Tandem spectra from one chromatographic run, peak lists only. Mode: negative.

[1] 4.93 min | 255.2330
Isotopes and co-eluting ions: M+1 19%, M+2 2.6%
255.2324 100
238.2384 8
235.1115 2
217.1249 3
215.0704 8
211.9376 3
211.2083 6
206.1366 3
203.0334 9
200.8600 6
192.9484 10
187.0508 8
186.9005 6
186.0253 8
183.1775 3
183.1259 3
183.1014 7
178.9974 10
166.0523 7
155.9602 4
147.1505 3
116.9831 2
114.9463 5
99.9236 13
83.0494 6
79.8803 2
78.9579 7

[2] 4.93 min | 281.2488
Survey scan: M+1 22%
281.2479 100
237.2197 6
231.9068 8
229.9395 4
222.0067 8
220.8726 4
218.0846 3
215.9227 3
212.2004 7
205.0506 7
187.7804 3
186.8989 5
181.1555 8
179.9105 8
178.9758 4
174.8604 9
168.2010 4
163.0143 6
159.8831 6
155.0709 7
134.0228 5
126.9050 54
120.1366 5
116.9288 39
112.0130 8
93.0355 7
92.0263 11
88.8884 3

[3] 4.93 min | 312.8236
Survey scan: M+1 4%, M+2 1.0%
272.0548 3
271.0518 25
229.0408 3
227.0611 7
199.0303 5
173.9987 3
126.9047 100

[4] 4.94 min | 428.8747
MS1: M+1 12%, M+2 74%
385.9845 34
378.8320 46
373.8964 29
367.1931 50
346.2900 30
339.3829 29
339.2469 56
327.9253 52
319.7094 39
299.9998 45
296.2381 62
295.2230 61
294.9741 62
281.1269 42
261.1312 100
259.7162 29
251.1204 89
243.0047 89
231.1195 69
213.0339 35
207.0735 32
199.1244 44
188.1902 32
183.0925 47
173.9999 59
162.8914 63
134.0607 47
101.0037 60

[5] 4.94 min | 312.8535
271.0515 18
229.0409 2
227.0616 5
199.0313 5
173.9978 2
126.9047 100

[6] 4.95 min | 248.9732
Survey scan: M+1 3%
248.9737 100
228.0699 1
227.7563 1
221.7557 1
215.0826 1
209.2277 1
208.8144 1
205.2098 2
204.8639 1
196.0917 2
196.0789 1
193.7733 1
183.2321 1
163.0505 3
162.9439 3
162.0178 8
154.0134 3
144.0151 1
137.0458 3
137.0348 4
134.0252 4
130.9433 3
126.9040 4
116.9293 3
98.0853 1

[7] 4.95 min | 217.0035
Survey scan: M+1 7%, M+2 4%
200.8480 100
199.8507 78
198.2491 25
182.1739 33
174.9923 47
165.8053 22
163.0017 71
158.9391 50
157.0537 41
142.9244 49
138.9341 56
137.0032 65
133.0070 48
131.9990 38
131.8834 44
131.8475 25
129.9477 44
118.9900 36
117.9303 69
117.0900 35
116.9277 64
114.9724 55
102.0767 59
91.8815 27
89.0057 41
82.9496 24
80.0945 23
75.9147 20

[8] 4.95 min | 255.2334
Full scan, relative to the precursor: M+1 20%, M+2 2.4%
255.2332 100
244.2769 3
235.1862 3
225.8300 2
222.0684 2
219.7946 4
209.1871 4
200.0455 6
199.1661 8
199.0472 2
195.1382 8
183.0410 3
180.9916 7
154.9569 5
148.0440 3
147.0076 4
141.0344 7
138.1514 2
138.0692 6
127.8400 2
125.8750 2
124.0674 5
113.0915 2
109.0272 7
100.9323 8
99.9257 27
97.9316 6
78.9592 14

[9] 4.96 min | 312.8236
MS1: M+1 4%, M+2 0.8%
271.0518 17
229.0402 2
227.0624 5
199.0302 4
126.9046 100

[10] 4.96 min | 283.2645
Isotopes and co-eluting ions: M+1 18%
283.2646 100
281.2903 2
253.8163 3
229.1637 2
227.2007 2
227.1636 2
224.8699 2
224.7998 2
221.0281 3
220.0249 2
182.0189 2
180.0429 3
167.0020 3
156.9837 5
155.1448 2
154.9875 2
145.0307 3
142.9670 2
142.9286 3
138.9513 2
132.8698 2
127.0367 5
126.9050 38
120.8478 2
120.0455 4
116.9275 4
114.9339 3
78.0235 2

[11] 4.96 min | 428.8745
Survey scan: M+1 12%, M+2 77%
395.2841 52
389.6558 52
388.0430 65
387.0997 53
371.0291 41
350.8039 41
332.3974 44
330.8745 61
322.8273 42
297.0511 47
295.2273 49
292.1639 44
287.2075 58
268.0612 48
260.0330 66
258.9336 48
253.0716 54
251.0711 60
243.1034 65
227.9326 40
201.0244 100
187.9847 51
167.0561 58
159.8921 56
150.0193 72
126.9031 68
117.9314 69
106.1191 52

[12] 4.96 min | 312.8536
272.0557 2
271.0516 24
255.2338 4
229.0410 3
227.0618 6
199.0305 3
172.0206 2
126.9047 100

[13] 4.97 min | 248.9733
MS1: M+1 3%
248.9733 100
223.0456 4
223.0196 1
207.7935 1
190.0513 3
185.0438 3
184.8979 1
174.1103 2
156.8916 2
150.0198 5
149.1461 2
146.9762 2
142.9256 4
142.8338 2
141.8287 1
136.0408 4
136.0097 3
132.9103 2
132.1725 2
124.0926 1
114.9163 2
112.1176 2

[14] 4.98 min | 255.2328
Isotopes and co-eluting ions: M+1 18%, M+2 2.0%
255.2323 100
237.1850 5
225.0544 3
216.1307 2
215.0680 4
203.0555 5
200.8559 3
199.9203 3
199.8513 4
199.0143 4
198.9287 2
185.0386 4
184.0385 5
178.9655 6
169.8155 3
161.0118 3
160.9482 4
136.9501 15
132.1590 4
124.0248 4
119.0275 2
118.0302 5
114.9265 3
113.0236 4
100.9342 7
99.9267 39
95.0864 2
78.9591 4

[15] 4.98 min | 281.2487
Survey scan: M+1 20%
281.2494 100
267.7918 3
250.3052 2
242.1746 2
241.0780 5
238.9990 2
238.0520 8
233.9186 4
222.8611 5
211.1239 2
209.8166 2
202.9286 5
200.9471 7
191.8423 3
180.0313 4
178.9768 5
158.0607 4
157.0331 7
139.0328 4
136.1420 2
127.9747 2
126.9035 42
121.1216 3
116.9277 13
107.0377 3
92.9956 5
84.0449 6
83.0528 3

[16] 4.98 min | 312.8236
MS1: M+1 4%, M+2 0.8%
272.0557 2
271.0519 18
229.0420 2
227.0614 7
199.0301 5
173.9984 2
126.9046 100

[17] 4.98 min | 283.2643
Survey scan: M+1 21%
283.2645 100
280.3436 1
267.1221 3
252.1224 2
244.9179 3
242.0398 3
235.0384 1
212.2001 6
208.2057 2
195.0656 4
185.1364 3
164.0351 2
160.8855 2
158.8802 1
157.0131 4
155.1431 3
132.9225 1
127.0561 2
127.0067 5
126.9047 43
121.9676 1
120.9736 3
116.9277 1
115.9626 1
109.0679 2
85.9191 2
83.9899 3
72.0156 2

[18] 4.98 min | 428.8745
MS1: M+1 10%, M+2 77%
404.8966 30
370.9936 77
366.6961 27
364.3621 59
341.0506 63
340.4105 28
326.0085 40
318.8680 39
316.0832 39
315.0452 100
298.1573 73
298.0750 22
295.2292 54
290.1037 26
287.9856 43
287.8828 55
283.6904 31
281.1107 24
274.0909 72
270.0385 70
261.1820 46
254.0445 47
251.2408 67
224.0910 33
216.9613 20
148.0414 58
81.1072 29
79.9900 29

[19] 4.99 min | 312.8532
272.0558 2
271.0513 16
229.0416 2
227.0606 5
199.0296 4
126.9046 100

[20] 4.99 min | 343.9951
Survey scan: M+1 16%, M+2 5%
301.2143 14
301.0074 17
300.0042 27
284.2648 22
283.2644 81
256.0137 100
255.0483 11
228.9849 17
227.9835 55
226.9766 71
213.0292 18
212.0252 35
201.9292 20
200.9738 28
196.0518 12
194.9875 12
188.1064 11
185.9475 29
184.9426 17
176.0291 12
171.9898 12
156.8930 16
141.9601 11
135.0280 20
120.0832 11
115.9807 11
97.0320 17
78.9574 15

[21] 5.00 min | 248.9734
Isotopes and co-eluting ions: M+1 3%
248.9731 100
241.8731 1
214.9267 3
205.0301 3
200.7793 1
188.2207 1
178.0647 1
174.0320 2
167.1882 1
164.0324 1
162.0173 5
161.0255 3
149.0755 2
147.0100 2
135.0098 3
127.1603 1
127.1199 1
121.0406 4
110.0239 3
107.0497 2
78.9930 1
78.9587 2

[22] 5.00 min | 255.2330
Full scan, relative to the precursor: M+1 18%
255.2326 100
241.8100 5
238.7503 2
231.0416 5
225.0101 3
213.1524 4
199.0228 5
185.0145 4
182.0439 8
180.1399 4
178.9994 5
163.0410 3
161.9748 3
154.9462 5
151.0614 5
149.8408 2
143.9584 3
142.0410 5
138.9456 6
123.8997 5
118.0284 9
105.0333 6
104.9741 3
102.9388 3
100.9346 4
99.9261 11
99.0433 4
99.0192 4

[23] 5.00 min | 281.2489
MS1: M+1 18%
281.2484 100
237.9919 11
224.0284 7
223.0864 6
212.2005 10
209.0769 8
200.9437 8
198.0308 7
185.8514 7
178.0119 6
176.9803 6
174.9918 5
173.0634 7
171.1034 7
164.8976 6
156.9810 6
154.0124 7
151.9962 7
150.0560 7
134.0226 14
126.9054 49
117.9751 6
117.9271 7
116.9269 16
112.0020 12
94.9796 9
91.0182 7
79.0206 9

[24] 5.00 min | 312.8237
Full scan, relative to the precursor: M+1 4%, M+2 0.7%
272.0548 3
271.0518 19
229.0412 3
227.0612 4
199.0299 4
173.9991 3
172.0194 3
126.9046 100

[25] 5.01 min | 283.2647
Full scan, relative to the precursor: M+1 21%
283.2647 100
267.1971 2
241.1808 3
239.1983 2
239.0432 4
238.0460 2
226.0805 3
215.0483 2
207.1244 3
206.9992 2
192.0920 2
177.9916 2
170.1572 2
170.0790 3
168.0257 2
166.0275 3
155.0373 2
143.8638 2
143.0465 4
126.9045 59
124.0013 4
118.0396 4
116.9298 6
105.9520 2
103.9589 2
103.9171 2
89.0741 2
79.0186 2

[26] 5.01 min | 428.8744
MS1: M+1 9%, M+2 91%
414.0160 84
403.2327 62
374.9166 53
368.3579 88
360.1626 83
353.8479 57
343.9818 76
338.0765 50
313.9734 71
311.8534 69
310.8054 82
298.0322 57
297.2486 79
292.9061 55
285.2069 88
285.0622 54
270.3401 55
266.9951 54
265.1472 56
216.0993 77
214.0447 90
211.0067 82
192.9728 93
174.0558 49
165.0654 100
147.8631 47
127.0778 74
118.9244 76

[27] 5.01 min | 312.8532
272.0553 4
271.0517 26
255.2319 2
229.0412 5
227.0616 7
199.0301 5
172.0199 3
126.9046 100

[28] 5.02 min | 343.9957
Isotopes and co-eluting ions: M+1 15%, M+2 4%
343.9953 38
328.7673 15
284.2657 21
283.2668 27
271.0406 11
257.0638 13
256.7867 13
256.0148 100
242.0843 18
240.9925 12
227.9830 42
226.9783 29
212.0251 61
211.0102 16
185.9528 11
185.0453 12
184.9421 32
173.0939 14
168.9857 21
156.9812 26
154.0684 14
148.9892 13
142.9642 17
137.0344 16
115.9436 13
98.9402 12
96.9621 11
78.9577 19

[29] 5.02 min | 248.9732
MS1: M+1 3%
248.9732 100
238.7423 2
220.1820 2
209.7666 5
207.1040 2
207.0275 3
202.9813 1
198.0291 3
191.8645 4
180.0669 4
169.0686 2
162.0202 3
159.0300 3
158.1837 1
149.0951 4
147.0927 1
146.9746 3
141.9289 4
137.0480 3
137.0070 3
132.0464 3
125.8996 4
117.0069 1
112.0523 4
96.9632 3
87.0396 2
83.8990 1
71.0122 4

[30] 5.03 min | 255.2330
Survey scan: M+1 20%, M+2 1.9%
255.2323 100
252.1439 2
212.0349 2
199.1658 8
198.8601 5
196.0787 4
170.2085 2
162.7938 2
159.9275 2
158.0667 8
154.9596 5
154.9469 3
154.8910 2
152.9671 2
148.1302 2
145.9060 2
135.9133 4
133.1734 4
132.0560 3
129.1154 1
126.9311 3
122.0613 5
109.0286 7
99.9257 10
99.0086 5
85.9153 2
72.9915 5

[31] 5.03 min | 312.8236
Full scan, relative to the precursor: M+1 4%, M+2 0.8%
272.0554 2
271.0522 24
229.0408 3
227.0624 5
199.0299 5
173.9977 2
126.9048 100

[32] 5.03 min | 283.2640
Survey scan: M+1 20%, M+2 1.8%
283.2649 100
265.2579 4
265.2150 4
253.1388 2
239.2051 3
238.9719 3
238.0569 4
237.9917 3
237.2217 3
228.0876 3
227.2075 3
227.1681 3
223.0059 3
220.9388 3
214.0191 3
200.0838 3
180.9130 3
176.1074 2
167.0688 4
157.0790 3
148.0388 3
136.0434 3
135.0415 2
127.1103 3
127.1004 2
126.9043 25
112.8733 2
78.9609 2

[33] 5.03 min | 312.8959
271.0519 15
227.0620 6
199.0301 4
126.9048 100

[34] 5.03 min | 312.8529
271.0519 20
229.0405 2
227.0624 5
199.0298 5
173.9981 2
126.9047 100

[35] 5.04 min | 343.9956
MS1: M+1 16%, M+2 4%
314.0784 20
309.1568 18
303.1625 20
300.0046 91
286.8618 25
284.2743 21
283.2626 99
283.0646 30
257.0137 27
256.0140 27
254.0118 20
240.0402 25
228.9904 32
226.9753 59
212.0265 100
208.1080 21
205.0232 15
200.9830 18
197.0394 20
188.0679 16
185.9490 60
184.9430 52
182.9839 36
166.0527 16
142.9683 30
141.9286 20
138.0181 23
78.9587 44

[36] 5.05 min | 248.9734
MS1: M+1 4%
248.9724 100
232.1033 1
232.0558 2
227.0908 2
223.9979 2
223.9375 1
209.1514 4
205.0607 3
198.1900 2
197.0819 4
196.0578 2
196.0396 7
184.0268 2
177.0715 2
167.9723 2
159.8965 3
155.8118 2
151.0526 2
145.9048 2
134.8390 2
126.9020 4
109.0038 2
100.9249 5
99.9279 3
94.0284 6
91.0182 3
80.8924 1

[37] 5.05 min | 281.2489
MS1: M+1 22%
281.2473 100
270.7114 4
267.0717 3
265.2546 3
250.0635 4
238.0122 4
237.9889 5
235.2067 5
223.0797 5
222.0823 4
221.0435 5
195.1419 5
195.0132 3
180.1031 8
150.1156 4
149.0256 5
148.0149 4
147.0780 6
137.8481 8
134.0338 8
126.9045 29
125.9846 3
118.9685 6
116.9279 27
102.0537 4
99.9235 4
96.9594 6
83.0495 3

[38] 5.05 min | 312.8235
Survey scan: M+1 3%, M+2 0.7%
271.0517 21
229.0421 4
227.0608 5
199.0302 4
126.9047 100

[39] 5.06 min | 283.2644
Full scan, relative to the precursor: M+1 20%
283.2650 100
280.9550 2
266.9660 4
266.7407 2
265.0853 3
253.8088 6
247.8137 1
243.2111 5
242.0791 3
239.1991 3
237.9975 2
234.0253 1
220.7468 2
219.2198 1
204.0548 3
200.1881 2
198.0327 5
183.2335 2
181.1240 3
181.0266 4
131.8649 2
126.9043 36
119.9394 3
107.0492 3
98.9423 3
97.0649 3
94.0309 4
81.0335 2

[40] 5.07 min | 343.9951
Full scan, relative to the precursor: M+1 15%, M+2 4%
317.2606 14
302.0065 24
300.0035 32
284.2701 25
283.2649 64
275.0682 14
257.0170 46
256.0143 100
245.9928 13
226.9764 19
214.0516 20
212.0259 50
210.0601 20
200.9742 36
197.1171 17
186.9598 17
184.9419 94
183.9938 43
183.1313 16
182.9744 18
176.0580 18
149.0644 16
141.9606 20
137.9872 19
126.9065 20
123.9741 18
122.0252 16
78.9596 16

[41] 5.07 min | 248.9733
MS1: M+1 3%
248.9735 100
239.9754 2
230.9341 3
230.2587 1
225.0785 4
218.9870 1
215.9236 2
198.9536 2
198.9057 3
193.9616 1
186.1634 1
177.0956 2
176.0327 3
176.0028 4
163.0709 3
162.0191 6
157.8117 1
134.0236 2
132.9666 3
132.0413 2
129.9831 1
126.9040 11
120.0437 4
108.8810 1
91.0330 2

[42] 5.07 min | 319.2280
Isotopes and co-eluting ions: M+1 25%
319.2266 100
311.6606 10
302.1824 12
299.3465 10
280.1964 13
276.2453 21
275.2356 40
273.2233 26
252.8116 10
231.0447 20
230.9013 23
201.1247 10
201.0309 20
195.1590 24
182.8321 10
167.1072 42
165.0555 19
163.1482 19
159.0828 20
149.0974 23
146.0335 31
135.0602 30
125.0351 23
116.9290 46
100.9324 31
99.9232 15
96.9206 19
79.8900 11

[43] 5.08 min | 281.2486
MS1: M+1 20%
281.2489 100
272.9916 2
265.2585 6
255.0836 6
238.0490 10
222.8696 5
220.1469 4
208.9759 7
203.0858 3
198.1278 7
188.8883 10
165.1286 5
161.0463 5
160.9439 6
160.8982 6
155.1480 5
148.0435 8
147.0066 5
134.0230 8
132.9267 2
130.1374 4
128.1443 7
127.1124 2
126.9055 66
116.9264 14
99.9252 7
97.1022 2
96.9921 8

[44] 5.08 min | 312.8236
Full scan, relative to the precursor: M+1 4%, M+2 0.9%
271.0519 18
255.2317 3
229.0410 3
227.0611 4
199.0301 3
126.9046 100

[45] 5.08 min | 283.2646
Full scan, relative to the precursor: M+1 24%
283.2654 100
221.1833 3
221.0441 2
214.0554 2
213.0713 2
199.0616 4
197.0575 6
195.9889 4
188.1987 2
171.1019 3
158.0802 3
152.9209 2
150.0210 4
140.0437 4
139.0295 2
134.1132 1
126.9044 63
122.9839 4
116.9302 4
105.9374 3
97.9712 4
93.9452 2
83.0524 3

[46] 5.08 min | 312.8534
271.0514 33
255.2327 3
229.0408 3
227.0616 9
199.0305 6
185.0531 2
173.9993 3
172.0187 2
126.9694 2
126.9047 100

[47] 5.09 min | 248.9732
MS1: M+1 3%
248.9723 100
221.0325 5
214.9243 2
199.7860 2
196.8260 2
189.1295 5
179.8175 2
178.0357 6
172.8098 2
165.8725 2
164.8904 4
162.0206 10
149.0152 4
146.0279 3
132.9891 5
132.9209 5
120.0750 4
120.0434 4
119.9838 6
106.0285 2
88.9326 2

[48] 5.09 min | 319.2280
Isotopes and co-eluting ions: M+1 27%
305.0120 28
304.2422 37
302.0280 35
301.2163 63
290.0277 48
275.2337 53
264.2333 66
262.1532 31
259.2014 51
257.2304 42
257.1917 25
240.9565 25
239.1342 30
235.2090 39
224.9902 22
222.0606 49
219.1738 59
178.0340 27
167.1075 100
160.1745 23
146.0611 23
146.0260 34
143.0827 62
139.1086 32
134.0348 43
130.9431 44
115.9430 58
83.0502 30

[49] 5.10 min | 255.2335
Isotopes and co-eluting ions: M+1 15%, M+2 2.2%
255.2326 100
239.8166 7
217.0125 7
215.0016 10
200.8610 11
199.0522 5
198.8625 10
196.9695 6
196.9157 9
195.0051 6
188.0446 9
187.0507 9
186.0880 6
181.0290 5
178.9943 6
173.9852 8
172.0296 5
170.0447 11
165.9834 9
163.0032 7
147.0946 8
145.0159 8
139.0232 7
125.0165 19
123.9497 6
100.9335 10
99.9263 13
96.9623 14

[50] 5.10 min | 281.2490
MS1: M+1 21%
281.2492 100
271.7229 2
267.2121 3
265.8612 2
264.8711 2
227.1974 6
225.0085 6
212.2064 10
207.0282 4
199.7770 2
186.8957 5
177.8887 2
164.1100 3
160.8990 7
151.0402 4
150.0224 4
149.0225 6
142.1537 2
136.9259 3
136.0097 6
126.9049 51
106.9787 3
86.0231 2

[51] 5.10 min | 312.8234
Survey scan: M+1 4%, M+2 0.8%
271.0515 15
229.0419 3
227.0615 6
199.0304 4
126.9046 100

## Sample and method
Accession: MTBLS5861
